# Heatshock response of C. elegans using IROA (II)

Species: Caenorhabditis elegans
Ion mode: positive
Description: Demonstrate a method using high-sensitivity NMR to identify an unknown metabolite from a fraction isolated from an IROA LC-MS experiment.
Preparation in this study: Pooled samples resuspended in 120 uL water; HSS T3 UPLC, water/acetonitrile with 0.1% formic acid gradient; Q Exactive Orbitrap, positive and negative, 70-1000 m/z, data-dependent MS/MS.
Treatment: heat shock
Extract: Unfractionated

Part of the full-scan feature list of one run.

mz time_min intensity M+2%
141.0738 5.30 1.3e7 -
147.0939 5.30 1.2e7 -
142.0773 5.30 4.1e6 -
146.0905 5.30 3.9e6 -
145.0784 5.30 1.9e6 -
141.0650 5.31 1.7e6 -
81.5206 5.31 4.1e6 -
142.0685 5.32 8.7e6 -
130.0596 5.32 7.6e6 -
166.0571 5.32 5.0e6 -
101.0613 5.32 2.3e6 -
165.0538 5.32 1.8e6 -
124.0394 5.33 1.0e7 -
154.9903 5.33 8.6e6 -
160.0370 5.33 5.3e6 -
89.5067 5.33 4.5e6 -
125.0428 5.33 3.1e6 -
129.0562 5.33 2.8e6 -
225.1598 5.33 7.7e6 11
229.1733 5.33 6.3e6 -
110.5218 5.33 2.4e6 -
228.1699 5.33 1.8e6 -
223.1541 5.34 2.0e6 -
216.1157 5.36 1.7e6 -
209.0922 5.36 1.9e6 -
245.0955 5.40 3.8e6 -
255.1290 5.40 2.5e6 -
246.0989 5.40 1.8e6 10
186.1490 5.42 6.0e6 -
185.1174 5.44 3.6e6 -
167.1068 5.45 4.0e6 -
225.1097 5.45 3.1e6 -
476.3066 5.45 1.6e7 4
206.1541 5.45 5.1e6 -
360.0843 5.45 2.0e6 -
137.0598 5.46 2.0e6 -
183.1017 5.48 3.9e6 -
110.5218 5.50 2.4e6 -
233.1684 5.53 8.6e6 -
222.1316 5.53 8.2e6 -
232.1651 5.53 5.4e6 -
111.1169 5.53 4.7e6 -
223.1350 5.53 4.6e6 -
81.5205 5.53 4.0e6 -
205.1052 5.53 2.6e6 -
110.5218 5.53 2.3e6 -
231.1618 5.53 1.6e6 -
215.1388 5.53 1.6e6 -
216.1422 5.53 2.2e6 -
223.1540 5.54 2.4e6 -
202.0863 5.54 1.8e7 -
213.1232 5.54 1.8e7 -
240.1805 5.54 1.2e7 -
228.1431 5.54 1.1e7 -
203.0897 5.54 1.1e7 -
221.1195 5.54 8.2e6 -
211.1166 5.54 3.8e6 -
227.1397 5.54 3.7e6 -
204.0931 5.54 3.1e6 -
222.1232 5.54 2.7e6 -
232.1544 5.56 1.9e6 -
127.0754 5.57 1.9e6 -
167.1544 5.59 3.5e6 -
171.1677 5.59 3.0e6 -
520.3329 5.60 1.1e7 5
169.0860 5.63 3.3e6 -
170.1176 5.65 9.6e6 -
188.1283 5.65 5.4e6 -
210.1102 5.66 6.9e6 -
110.5218 5.66 2.5e6 -
81.5206 5.66 3.7e6 -
167.1068 5.66 3.6e6 -
185.1174 5.67 4.0e6 -
225.1097 5.67 1.7e6 -
213.1159 5.67 1.6e6 -
309.1445 5.70 3.0e6 -
318.1748 5.70 2.3e6 29
322.1882 5.70 2.2e6 -
310.1479 5.70 2.2e6 26
323.1915 5.70 2.0e6 -
213.1160 5.70 1.6e6 -
271.1152 5.71 3.8e6 -
231.1228 5.71 2.7e6 -
564.3593 5.73 7.6e6 7
213.1160 5.73 1.9e6 -
254.1727 5.74 2.1e6 -
214.1800 5.74 2.0e6 -
211.1695 5.74 2.0e6 -
269.1724 5.74 1.8e6 -
109.1013 5.75 2.5e6 -
127.1118 5.75 1.7e6 -
129.0911 5.76 1.7e6 -
115.0754 5.76 2.0e6 -
89.5067 5.80 3.8e6 -
198.1490 5.80 3.3e6 -
238.1414 5.80 2.4e6 -
284.2067 5.81 5.5e6 -
89.5067 5.84 3.6e6 -
608.3854 5.84 5.8e6 7
498.4013 5.86 1.8e7 5
